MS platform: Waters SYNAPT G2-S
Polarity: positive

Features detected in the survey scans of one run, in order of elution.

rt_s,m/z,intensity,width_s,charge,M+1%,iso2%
1090,575.244,7.5e2,3,-,-,-
1090,168.021,6.2e2,19,-,-,-
1090,118.998,5.9e2,3,-,-,-
1090,119.086,5.8e2,12,-,-,-
1090,531.152,5.5e2,8,-,-,-
1090,381.188,4.3e2,3,-,-,-
1091,373.186,9.7e2,6,-,-,-
1091,238.079,6.5e2,3,-,-,-
1092,279.092,6.9e2,8,-,-,-
1092,236.057,5.0e2,6,-,-,-
1092,630.259,4.3e2,4,-,-,-
1092,537.257,4.3e2,5,-,-,-
1095,252.093,5.3e2,9,-,-,-
1097,713.330,5.2e2,12,-,-,-
1098,436.148,5.8e2,7,-,-,-
1099,491.114,4.9e2,1,-,-,-
1099,394.202,4.4e2,1,-,-,-
1099,256.089,4.3e2,3,-,-,-
1099,389.198,9.8e2,4,-,-,-
1099,591.217,7.0e2,30,-,-,-
1099,329.249,5.1e2,7,-,-,-
1100,360.362,8.1e2,15,-,-,-
1101,168.021,4.7e2,4,-,-,-
1101,592.219,4.3e2,5,-,-,-
1102,121.013,4.5e2,5,-,-,-
1103,119.086,6.3e2,13,-,-,-
1103,241.091,6.1e2,4,-,-,-
1103,182.035,5.0e2,2,-,-,-
1103,394.208,4.4e2,7,-,-,-
1106,241.095,4.8e2,4,-,-,-
1106,416.134,6.0e2,7,-,-,-
1107,1020.369,5.0e2,6,1,62,-
1109,1020.358,4.2e2,5,1,73,-
1111,264.232,7.2e2,7,1,27,-
1111,807.496,6.8e2,4,-,-,-
1112,807.996,4.6e2,5,2,68,-
1112,270.104,4.5e2,18,-,-,-
1112,230.249,4.3e2,6,-,-,-
1113,763.470,9.0e2,4,2,103,-
1113,785.481,8.0e2,5,2,82,-
1113,741.955,6.6e2,4,-,-,-
1113,238.077,6.3e2,8,-,-,-
1113,713.332,5.4e2,8,-,-,-
1113,284.294,4.4e2,3,-,-,-
1113,630.254,5.5e2,5,-,-,-
1114,719.443,7.8e2,5,2,91,-
1114,154.004,5.1e2,5,-,-,-
1114,416.136,9.5e2,3,-,-,-
1114,279.093,5.9e2,8,-,-,-
1115,741.455,8.7e2,4,1,61,-
1115,336.310,7.7e2,4,-,-,-
1115,177.164,4.7e2,6,-,-,-
1115,394.206,5.4e2,4,-,-,-
1115,763.464,5.5e2,3,-,-,-
1115,407.224,5.2e2,17,-,-,-
1115,381.188,4.6e2,6,-,-,-
1116,697.429,6.5e2,4,-,-,-
1116,675.916,4.2e2,4,-,-,-
1117,675.415,5.1e2,3,2,84,-
1117,390.199,5.8e2,3,-,-,-
1117,151.097,5.8e2,5,-,-,-
1117,88.076,4.7e2,6,-,-,-
1117,305.303,4.4e2,7,-,-,-
1117,491.108,4.3e2,4,-,-,-
1117,531.147,4.2e2,2,-,-,-
1117,254.109,4.2e2,5,-,-,-
1119,697.933,5.5e2,4,-,-,-
1122,119.086,6.4e2,13,-,-,-
1123,475.140,8.4e2,7,-,-,-
1125,416.137,6.3e2,17,-,-,-
1125,400.163,5.9e2,7,-,-,-
1125,436.149,4.9e2,14,-,-,-
1126,400.170,8.2e2,2,-,-,-
1126,537.249,8.0e2,7,-,-,-
1126,238.079,4.7e2,8,-,-,-
1127,491.114,6.3e2,5,-,-,-
1127,197.045,6.0e2,5,-,-,-
1128,400.179,4.8e2,3,-,-,-
1128,252.095,4.8e2,5,-,-,-
1129,575.243,5.6e2,5,-,-,-
1129,713.327,5.6e2,5,-,-,-
1129,390.200,4.3e2,8,-,-,-
1129,400.163,7.2e2,2,1,18,-
1130,329.251,4.6e2,10,-,-,-
1130,196.030,8.7e2,12,-,-,-
1130,377.176,6.9e2,3,-,-,-
1131,394.207,5.9e2,24,1,27,-
1132,611.316,4.2e2,8,-,-,-
1132,630.253,6.7e2,8,1,59,29
1132,531.153,5.0e2,13,1,44,-
1133,407.224,5.9e2,6,-,-,-
1133,149.008,4.9e2,7,-,-,-
1135,119.086,7.8e2,7,-,-,-
1135,118.998,6.6e2,9,-,-,-
1135,180.037,6.2e2,9,-,-,-
1135,357.102,4.8e2,7,-,-,-
1138,491.111,5.0e2,5,-,-,-
1139,246.221,8.8e2,15,1,22,-
1139,390.198,5.5e2,22,-,-,-
1139,713.331,5.2e2,6,1,54,-
